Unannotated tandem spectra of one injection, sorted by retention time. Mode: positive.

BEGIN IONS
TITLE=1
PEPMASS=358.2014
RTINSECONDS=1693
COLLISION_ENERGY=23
165.8855 100
207.9497 100
END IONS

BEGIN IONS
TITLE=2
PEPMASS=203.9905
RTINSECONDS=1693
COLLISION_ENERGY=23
55.0718 13
55.9704 12
60.0175 16
68.9889 13
134.8712 13
181.1582 13
203.9906 100
END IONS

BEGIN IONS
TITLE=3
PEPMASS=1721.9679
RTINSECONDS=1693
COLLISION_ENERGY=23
218.0385 20
290.3013 20
332.8881 19
457.6552 22
652.9308 20
699.1700 20
920.8456 20
948.7271 19
963.9595 19
1721.9596 100
END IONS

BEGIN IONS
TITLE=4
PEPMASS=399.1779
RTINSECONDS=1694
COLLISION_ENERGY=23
85.0823 2
103.0395 2
168.1231 2
295.3392 2
336.6570 2
399.1776 100
END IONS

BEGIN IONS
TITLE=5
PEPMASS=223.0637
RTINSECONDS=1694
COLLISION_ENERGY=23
56.0852 11
68.8856 12
120.1030 15
123.0643 12
134.9933 11
192.1329 13
203.1316 12
223.0636 100
END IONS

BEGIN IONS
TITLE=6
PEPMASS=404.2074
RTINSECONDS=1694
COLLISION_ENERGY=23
51.7110 79
52.5958 78
78.2909 76
100.7444 75
102.1071 75
111.5327 84
121.6439 100
134.5507 86
199.0606 92
306.2543 90
END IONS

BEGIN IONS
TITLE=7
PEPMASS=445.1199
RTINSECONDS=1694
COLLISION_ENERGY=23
59.0350 44
93.9878 43
123.1562 47
178.1410 46
359.0283 100
431.4026 57
END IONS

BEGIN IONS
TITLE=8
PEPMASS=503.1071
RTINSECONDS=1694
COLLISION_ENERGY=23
79.8980 23
91.9494 23
108.9523 27
167.0551 41
281.0519 45
299.0616 80
349.4084 25
359.0298 26
361.7663 22
415.0368 100
END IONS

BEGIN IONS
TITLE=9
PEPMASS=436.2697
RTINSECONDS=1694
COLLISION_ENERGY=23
55.0542 77
56.9124 80
121.9583 77
172.1967 75
191.8789 100
211.8531 72
288.1921 78
END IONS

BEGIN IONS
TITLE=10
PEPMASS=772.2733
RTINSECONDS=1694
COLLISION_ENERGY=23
80.9479 87
88.9783 71
90.9768 82
155.1766 62
177.9148 72
220.9670 65
239.0946 74
295.1038 100
534.2953 63
679.9568 67
END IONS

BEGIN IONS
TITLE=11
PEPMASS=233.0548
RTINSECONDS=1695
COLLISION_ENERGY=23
59.9245 12
64.0773 12
88.9781 20
102.9354 14
137.8771 14
233.0542 100
END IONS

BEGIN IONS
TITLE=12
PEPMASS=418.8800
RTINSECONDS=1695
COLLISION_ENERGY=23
60.0515 88
86.1213 80
93.0288 96
96.9249 100
273.3166 97
END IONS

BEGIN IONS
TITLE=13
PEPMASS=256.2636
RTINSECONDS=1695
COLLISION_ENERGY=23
74.9772 1
256.2634 100
END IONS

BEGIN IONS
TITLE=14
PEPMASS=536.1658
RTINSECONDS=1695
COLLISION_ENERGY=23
163.0240 18
202.0889 33
281.0509 38
293.7630 21
296.3643 20
299.0619 100
403.0379 20
415.0372 43
503.1055 38
END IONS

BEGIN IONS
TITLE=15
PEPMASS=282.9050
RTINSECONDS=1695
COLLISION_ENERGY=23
90.9000 85
171.8469 100
END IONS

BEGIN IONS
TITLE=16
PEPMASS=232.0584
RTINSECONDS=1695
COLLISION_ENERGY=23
75.7340 11
85.7330 12
111.3152 18
112.2981 12
125.2328 12
193.9931 12
216.6508 15
222.0186 12
232.0579 100
END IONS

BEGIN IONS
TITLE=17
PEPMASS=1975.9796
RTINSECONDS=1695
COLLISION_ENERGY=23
155.8579 87
169.2545 82
179.4685 82
359.0455 88
495.3115 87
620.5057 84
837.7483 88
1223.8107 87
1680.1831 100
1743.8270 89
END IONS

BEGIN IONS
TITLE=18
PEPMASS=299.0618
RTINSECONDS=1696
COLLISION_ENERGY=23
63.3589 57
64.8465 62
79.1941 51
89.5315 57
297.1194 51
299.0619 100
END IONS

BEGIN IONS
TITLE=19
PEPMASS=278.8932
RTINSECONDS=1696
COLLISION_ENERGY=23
60.9817 87
81.0365 89
120.8961 77
121.9936 94
133.1259 89
164.0158 80
167.0332 94
189.2102 90
207.9589 94
274.8719 100
END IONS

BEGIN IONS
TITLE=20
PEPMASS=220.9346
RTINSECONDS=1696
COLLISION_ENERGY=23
83.0433 20
88.9781 22
90.9766 100
105.0121 20
109.0584 20
END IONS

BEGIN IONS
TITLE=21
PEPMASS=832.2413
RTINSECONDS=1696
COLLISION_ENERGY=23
221.0846 15
239.0951 18
281.0515 15
299.0620 35
354.7004 6
355.0698 100
415.0370 12
429.0890 16
502.7668 7
503.1064 9
END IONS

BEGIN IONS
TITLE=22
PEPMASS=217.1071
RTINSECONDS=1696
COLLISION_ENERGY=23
94.0606 18
96.1297 22
109.9679 24
155.0709 30
217.1058 100
END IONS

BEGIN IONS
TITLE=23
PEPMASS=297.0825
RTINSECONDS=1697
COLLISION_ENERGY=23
59.9650 100
67.0840 100
228.9384 95
290.7645 99
END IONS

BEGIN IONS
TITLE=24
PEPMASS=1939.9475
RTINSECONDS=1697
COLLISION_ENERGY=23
210.3066 70
259.8987 80
278.9156 100
342.0191 82
356.4552 81
592.3854 80
645.7788 71
1217.2462 93
END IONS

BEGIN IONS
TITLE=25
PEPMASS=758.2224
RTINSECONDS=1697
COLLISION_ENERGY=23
221.0839 17
239.0947 29
281.0511 27
299.0616 100
355.0697 45
359.0281 34
415.0365 47
429.0884 69
503.1071 59
758.2227 11
END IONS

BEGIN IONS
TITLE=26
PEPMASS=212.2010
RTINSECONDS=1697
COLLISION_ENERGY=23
61.8056 14
69.6186 14
74.8158 14
94.8937 15
138.4314 15
147.7948 13
159.1686 13
163.7279 14
212.2009 100
END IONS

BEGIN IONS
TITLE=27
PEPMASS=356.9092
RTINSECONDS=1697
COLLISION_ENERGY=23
94.0415 79
96.9842 100
129.9963 83
135.9116 84
155.8728 80
166.0768 88
247.1682 88
250.1156 91
END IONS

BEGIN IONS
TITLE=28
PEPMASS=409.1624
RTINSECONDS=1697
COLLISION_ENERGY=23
66.9328 20
125.1083 24
318.7925 27
409.1620 100
END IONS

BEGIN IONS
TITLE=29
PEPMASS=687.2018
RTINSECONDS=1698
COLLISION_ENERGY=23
139.9850 25
355.0704 57
356.0708 58
357.0677 62
358.0673 30
429.0883 46
430.0891 89
431.0871 91
432.0871 100
687.2050 30
END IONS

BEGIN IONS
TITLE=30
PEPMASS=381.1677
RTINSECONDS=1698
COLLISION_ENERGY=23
86.0125 6
294.7979 6
338.3128 6
359.0720 6
381.1669 100
END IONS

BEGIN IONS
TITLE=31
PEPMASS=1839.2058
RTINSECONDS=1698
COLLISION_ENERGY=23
202.0887 100
385.3528 52
1662.8539 72
END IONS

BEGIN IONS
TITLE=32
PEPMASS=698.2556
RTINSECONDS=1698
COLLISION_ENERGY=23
221.0843 58
225.0428 57
239.0951 77
240.2047 38
275.7476 36
295.1036 95
341.7048 36
369.1214 100
387.7200 32
420.0941 40
END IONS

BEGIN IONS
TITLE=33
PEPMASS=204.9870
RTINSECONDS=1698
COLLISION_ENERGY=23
85.9678 9
88.9784 15
121.1435 10
144.1459 10
204.9868 100
END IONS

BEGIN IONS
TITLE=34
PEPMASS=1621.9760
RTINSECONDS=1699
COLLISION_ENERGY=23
182.4032 18
206.5915 16
306.0292 16
351.3506 19
554.6881 16
780.5664 19
788.4501 19
793.9102 16
1218.7557 18
1621.9586 100
END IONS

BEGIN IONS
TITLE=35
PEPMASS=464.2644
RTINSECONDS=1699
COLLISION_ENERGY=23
105.1296 21
203.0849 100
215.7477 23
330.3277 21
END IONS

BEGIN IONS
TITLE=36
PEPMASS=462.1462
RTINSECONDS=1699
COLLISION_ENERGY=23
91.9838 95
140.9549 86
203.0674 91
203.7793 89
255.3137 100
END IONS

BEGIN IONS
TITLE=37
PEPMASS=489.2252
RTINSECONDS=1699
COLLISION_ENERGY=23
55.0836 9
67.9762 10
71.9651 9
88.8862 12
145.0969 9
428.8943 11
489.2249 100
END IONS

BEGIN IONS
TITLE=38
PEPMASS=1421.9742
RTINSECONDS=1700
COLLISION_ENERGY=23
313.0955 20
377.3639 17
681.2741 18
1421.9696 100
END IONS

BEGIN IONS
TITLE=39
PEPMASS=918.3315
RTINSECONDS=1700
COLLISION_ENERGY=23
202.0887 100
325.1135 75
592.9236 70
609.1096 74
624.1636 74
837.7209 67
END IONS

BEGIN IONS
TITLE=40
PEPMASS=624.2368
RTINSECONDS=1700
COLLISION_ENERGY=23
77.9184 54
99.9539 49
239.0944 100
497.1722 58
508.2566 53
END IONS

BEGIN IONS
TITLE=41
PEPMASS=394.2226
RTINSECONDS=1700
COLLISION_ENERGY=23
51.4374 90
51.5347 91
52.4697 100
53.7654 92
102.4959 87
127.6775 86
193.5059 83
211.5812 86
217.5772 85
237.9009 79
END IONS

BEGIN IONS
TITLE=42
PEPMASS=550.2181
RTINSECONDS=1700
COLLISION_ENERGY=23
62.9718 100
227.0842 84
309.9881 85
367.3571 87
492.4190 98
512.8740 78
END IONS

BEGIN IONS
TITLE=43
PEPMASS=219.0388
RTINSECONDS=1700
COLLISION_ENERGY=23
115.9440 19
117.9589 20
219.0382 100
END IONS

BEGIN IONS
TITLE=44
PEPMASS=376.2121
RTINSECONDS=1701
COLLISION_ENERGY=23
60.9130 53
72.0094 54
75.8790 56
81.9589 58
88.9782 100
133.9003 57
198.2551 67
369.2518 58
END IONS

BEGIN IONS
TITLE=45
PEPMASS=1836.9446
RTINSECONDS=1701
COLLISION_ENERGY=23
163.1448 99
163.5809 91
182.6427 91
192.9651 87
221.0387 88
342.6979 100
538.9738 87
539.4357 94
567.9334 87
653.4606 85
END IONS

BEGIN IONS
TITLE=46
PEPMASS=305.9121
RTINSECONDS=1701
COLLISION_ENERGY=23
59.9949 90
71.9878 87
92.0924 100
191.0598 83
END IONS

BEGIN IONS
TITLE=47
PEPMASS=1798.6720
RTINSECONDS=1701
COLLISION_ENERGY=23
222.2645 91
266.1399 76
350.7987 88
352.1316 86
487.8432 88
589.6572 100
635.2518 98
873.6766 85
1502.6633 82
END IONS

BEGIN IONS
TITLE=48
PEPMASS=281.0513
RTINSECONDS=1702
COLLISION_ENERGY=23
51.0697 58
54.0193 59
54.0212 58
175.2190 66
201.1593 62
202.0658 100
236.0826 58
246.7352 56
END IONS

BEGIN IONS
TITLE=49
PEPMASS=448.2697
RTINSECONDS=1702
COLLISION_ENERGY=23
136.9596 87
186.8671 88
203.2252 91
297.2346 100
END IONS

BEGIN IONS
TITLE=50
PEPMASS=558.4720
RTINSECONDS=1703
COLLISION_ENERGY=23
60.8944 85
145.1203 88
287.1542 85
310.2143 82
355.1480 100
492.7425 89
END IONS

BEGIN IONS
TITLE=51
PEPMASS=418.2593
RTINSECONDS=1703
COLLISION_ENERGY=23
62.9806 67
63.8915 71
88.9779 100
121.1132 78
162.8453 65
END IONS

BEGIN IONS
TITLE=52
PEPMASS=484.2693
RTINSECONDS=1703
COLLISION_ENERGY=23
53.8526 90
170.0262 99
236.6816 100
END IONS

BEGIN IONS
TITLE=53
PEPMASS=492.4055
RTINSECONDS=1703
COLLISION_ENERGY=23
82.8787 78
121.9259 87
139.1196 85
149.8935 85
237.9753 87
381.8381 100
423.8993 81
458.1654 78
484.2441 85
END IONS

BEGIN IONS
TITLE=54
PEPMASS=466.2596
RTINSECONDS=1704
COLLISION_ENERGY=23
94.5864 99
100.5656 91
102.0187 93
102.6455 86
165.5936 89
209.1237 92
341.7426 100
END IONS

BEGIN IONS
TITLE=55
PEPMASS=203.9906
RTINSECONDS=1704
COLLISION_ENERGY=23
96.1004 12
147.9234 10
181.1948 11
192.1741 12
203.9906 100
END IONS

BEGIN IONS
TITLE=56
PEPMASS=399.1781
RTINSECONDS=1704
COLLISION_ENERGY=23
138.1432 2
230.1442 2
240.9706 2
315.1827 2
388.7034 2
399.1778 100
END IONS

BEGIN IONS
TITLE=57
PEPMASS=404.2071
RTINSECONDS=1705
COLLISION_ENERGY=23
98.0842 80
119.8466 83
173.0818 88
395.0421 100
END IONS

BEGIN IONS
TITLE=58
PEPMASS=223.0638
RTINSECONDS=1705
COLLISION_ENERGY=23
54.8960 15
64.8893 14
223.0637 100
END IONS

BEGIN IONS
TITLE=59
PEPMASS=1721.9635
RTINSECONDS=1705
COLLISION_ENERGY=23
176.3240 26
192.4094 24
478.1966 31
775.4259 26
806.4948 29
835.5732 25
958.5759 24
1012.3329 25
1082.3959 30
1721.9686 100
END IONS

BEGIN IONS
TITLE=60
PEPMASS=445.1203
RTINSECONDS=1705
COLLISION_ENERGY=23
74.0033 51
88.9780 56
344.9469 51
359.0290 100
376.6739 55
410.8099 53
END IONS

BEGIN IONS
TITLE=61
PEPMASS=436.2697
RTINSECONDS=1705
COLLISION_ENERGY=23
98.9488 71
134.0196 79
153.8089 77
156.0648 87
169.0060 72
188.1842 85
239.1133 100
359.8110 76
433.7188 78
END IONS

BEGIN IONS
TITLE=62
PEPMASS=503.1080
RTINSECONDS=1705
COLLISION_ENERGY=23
60.9632 21
167.0553 24
193.1051 25
281.0508 34
299.0620 100
303.1978 24
359.0289 27
371.0575 20
415.0359 88
452.6521 20
END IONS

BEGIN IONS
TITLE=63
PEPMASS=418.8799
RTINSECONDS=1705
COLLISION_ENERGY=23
64.9673 21
73.9588 17
112.0870 18
141.0672 21
203.0853 100
208.1941 19
245.2856 20
282.9052 23
338.9019 22
396.0237 19
END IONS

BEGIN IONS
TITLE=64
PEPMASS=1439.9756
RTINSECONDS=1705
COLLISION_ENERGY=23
149.9718 70
293.7273 73
481.2648 70
543.3912 79
660.0361 92
889.4251 100
1401.8646 78
END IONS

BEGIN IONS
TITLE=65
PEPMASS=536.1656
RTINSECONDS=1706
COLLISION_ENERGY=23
57.0571 25
73.9782 24
99.1152 27
129.0844 27
281.0509 33
297.0824 24
299.0620 100
300.0601 26
415.0375 48
503.1063 42
END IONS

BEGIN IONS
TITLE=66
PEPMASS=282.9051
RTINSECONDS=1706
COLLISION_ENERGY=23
52.9940 86
67.0827 88
81.1038 96
158.8222 84
279.8201 100
END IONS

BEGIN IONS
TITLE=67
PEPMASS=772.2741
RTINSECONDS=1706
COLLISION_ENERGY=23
82.9454 57
177.8279 54
182.0614 50
203.8538 65
239.0953 63
295.1033 51
369.1235 100
469.9043 54
602.5578 56
762.2812 49
END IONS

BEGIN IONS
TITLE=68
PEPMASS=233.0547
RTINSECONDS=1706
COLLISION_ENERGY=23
88.9781 21
221.2599 13
233.0546 100
END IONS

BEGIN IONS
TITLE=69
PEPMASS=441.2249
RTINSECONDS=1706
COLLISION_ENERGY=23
154.0419 5
297.7948 5
441.2243 100
END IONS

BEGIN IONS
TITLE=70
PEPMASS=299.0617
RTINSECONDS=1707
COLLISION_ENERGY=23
102.9396 38
144.8540 51
225.1282 45
299.0620 100
END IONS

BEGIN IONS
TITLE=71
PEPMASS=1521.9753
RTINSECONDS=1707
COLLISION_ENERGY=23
158.7921 11
165.8671 11
226.6149 12
516.4136 12
1463.8735 13
1471.8129 12
1521.9674 100
END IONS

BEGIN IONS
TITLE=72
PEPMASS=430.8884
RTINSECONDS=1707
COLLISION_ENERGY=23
212.9613 63
360.0302 87
361.0292 100
364.2142 63
383.0068 61
END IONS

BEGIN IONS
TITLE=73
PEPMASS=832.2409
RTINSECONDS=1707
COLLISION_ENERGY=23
221.0847 11
281.0508 12
299.0607 29
310.3606 8
355.0697 100
359.0294 13
415.0365 18
429.0891 14
503.1080 9
755.8549 8
END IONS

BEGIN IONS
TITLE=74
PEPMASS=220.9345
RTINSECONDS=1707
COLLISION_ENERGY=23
69.0158 24
90.9767 100
101.1206 26
END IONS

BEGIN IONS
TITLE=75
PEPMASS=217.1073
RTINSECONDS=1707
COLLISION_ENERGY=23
55.9235 16
60.0882 17
76.0552 19
155.0700 23
173.0800 16
199.2395 16
217.1061 100
END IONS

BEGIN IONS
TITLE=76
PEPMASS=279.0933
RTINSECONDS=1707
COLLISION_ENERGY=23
50.2627 17
98.1161 18
160.7146 17
210.5468 18
279.0936 100
END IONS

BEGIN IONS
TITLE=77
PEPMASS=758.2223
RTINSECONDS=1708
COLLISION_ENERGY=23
221.0851 12
225.0434 14
239.0944 18
281.0511 33
299.0618 100
355.0698 43
359.0284 37
415.0371 40
429.0884 63
503.1074 59
END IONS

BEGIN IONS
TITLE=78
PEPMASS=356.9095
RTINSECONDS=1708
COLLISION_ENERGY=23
91.0573 83
111.9897 62
163.0413 56
204.0438 58
216.1557 66
287.0058 100
END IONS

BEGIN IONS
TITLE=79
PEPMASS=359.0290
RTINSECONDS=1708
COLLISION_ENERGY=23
54.4488 85
64.3185 94
69.8817 82
75.2794 90
83.0912 86
110.0145 80
212.5640 80
225.5668 100
225.5828 96
END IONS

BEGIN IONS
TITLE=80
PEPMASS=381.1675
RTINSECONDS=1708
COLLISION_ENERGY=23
144.1050 6
198.1301 6
258.9459 6
290.2134 8
381.1671 100
END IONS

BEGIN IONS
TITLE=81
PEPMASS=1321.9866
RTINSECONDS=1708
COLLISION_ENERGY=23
338.7426 18
354.6992 20
357.1291 20
446.5342 19
830.6164 20
1105.8018 22
1321.9954 100
END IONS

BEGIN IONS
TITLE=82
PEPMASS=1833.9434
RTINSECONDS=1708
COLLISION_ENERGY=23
160.1886 66
164.7904 67
182.1381 68
214.9484 100
246.2274 80
260.3377 69
271.5087 68
274.9395 82
465.9882 67
1112.7957 74
END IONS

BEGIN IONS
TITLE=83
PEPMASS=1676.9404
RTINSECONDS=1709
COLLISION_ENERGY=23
182.5471 100
230.1790 72
271.2372 75
331.1056 81
685.0276 75
969.8984 76
END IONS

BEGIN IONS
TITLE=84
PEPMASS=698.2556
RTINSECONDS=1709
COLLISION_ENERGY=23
118.9849 35
121.1161 33
127.0304 32
203.0969 36
221.0841 73
239.0953 65
295.1034 100
369.1226 73
END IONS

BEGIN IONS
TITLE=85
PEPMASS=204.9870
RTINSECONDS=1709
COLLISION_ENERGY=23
56.9264 10
78.9198 7
88.9781 10
204.9870 100
END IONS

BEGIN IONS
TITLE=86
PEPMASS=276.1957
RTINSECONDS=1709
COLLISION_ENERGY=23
56.9216 58
152.0428 48
160.0406 54
211.0135 52
236.7849 61
260.2899 52
276.1964 100
END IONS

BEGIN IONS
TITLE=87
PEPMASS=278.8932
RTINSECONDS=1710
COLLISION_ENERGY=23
52.9063 100
94.0857 80
109.0146 74
178.8515 84
END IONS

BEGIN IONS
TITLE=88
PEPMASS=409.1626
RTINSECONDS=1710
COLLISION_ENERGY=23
59.0476 31
132.0854 26
174.8908 28
201.9460 27
349.0990 32
409.1609 100
END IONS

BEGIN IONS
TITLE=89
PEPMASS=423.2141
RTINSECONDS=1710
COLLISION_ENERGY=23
78.0433 11
87.8710 11
88.0656 12
88.9786 13
138.0176 14
202.2358 12
213.9853 12
423.2147 100
END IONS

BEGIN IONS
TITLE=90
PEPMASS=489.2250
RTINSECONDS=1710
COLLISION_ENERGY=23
52.9149 9
400.1811 9
418.9955 11
484.9508 10
489.2247 100
END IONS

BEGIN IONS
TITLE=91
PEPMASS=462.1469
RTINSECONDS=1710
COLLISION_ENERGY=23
80.0316 100
82.9608 92
88.0537 87
102.1257 95
END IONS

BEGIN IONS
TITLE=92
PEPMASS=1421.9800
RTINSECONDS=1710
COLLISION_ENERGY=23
178.1922 16
315.1402 16
341.1484 16
610.3167 21
795.9739 21
1015.7121 18
1418.6278 17
1421.9775 100
END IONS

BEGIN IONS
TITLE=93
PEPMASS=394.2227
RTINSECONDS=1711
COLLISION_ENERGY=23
51.0330 99
61.0716 84
65.0751 83
116.0516 79
168.8374 90
183.1312 73
264.0948 82
264.1284 91
295.9045 96
350.3131 100
END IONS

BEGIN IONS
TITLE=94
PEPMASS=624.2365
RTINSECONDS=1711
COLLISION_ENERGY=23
71.9742 80
75.9856 80
196.0898 89
221.0841 88
239.0956 100
295.1043 90
418.9239 96
621.8531 81
END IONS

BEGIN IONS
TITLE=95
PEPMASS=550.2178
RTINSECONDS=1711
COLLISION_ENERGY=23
62.9835 78
63.3189 77
65.5241 98
66.5207 83
68.3334 88
73.5616 91
93.0912 94
126.5231 100
144.5422 85
278.5506 77
END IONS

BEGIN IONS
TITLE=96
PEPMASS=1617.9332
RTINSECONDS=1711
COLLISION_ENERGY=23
208.6957 68
227.4584 75
388.7337 100
397.8758 73
428.8952 67
631.4970 84
1276.6636 86
END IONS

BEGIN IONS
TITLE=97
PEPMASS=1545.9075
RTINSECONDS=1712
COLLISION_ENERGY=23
169.1063 80
199.1876 100
366.9424 81
434.1433 84
689.3648 85
865.4204 92
END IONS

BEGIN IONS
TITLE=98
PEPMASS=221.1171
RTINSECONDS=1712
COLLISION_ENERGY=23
88.9780 12
90.9766 43
161.1483 9
221.1173 100
END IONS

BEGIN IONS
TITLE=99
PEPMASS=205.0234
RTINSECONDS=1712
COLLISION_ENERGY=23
49.3197 10
68.4603 10
81.1802 9
88.9781 17
92.5165 10
110.5750 10
115.6058 10
175.6146 9
182.6933 10
205.0229 100
END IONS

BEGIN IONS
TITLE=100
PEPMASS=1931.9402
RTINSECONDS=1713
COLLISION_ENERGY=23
166.7188 85
181.8809 87
264.5565 92
392.7039 83
1233.0548 92
1750.8954 100
END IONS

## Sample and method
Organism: Homo sapiens
Mass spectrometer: Thermo Orbitrap Exploris 240
Study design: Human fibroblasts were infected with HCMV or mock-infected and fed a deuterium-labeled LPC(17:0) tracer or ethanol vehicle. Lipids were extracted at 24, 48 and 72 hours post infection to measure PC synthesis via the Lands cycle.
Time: 48 hours post infection
Treatment: mock infection
Strain: HFF-hTERT fibroblasts
Material: cultured fibroblast cells
Data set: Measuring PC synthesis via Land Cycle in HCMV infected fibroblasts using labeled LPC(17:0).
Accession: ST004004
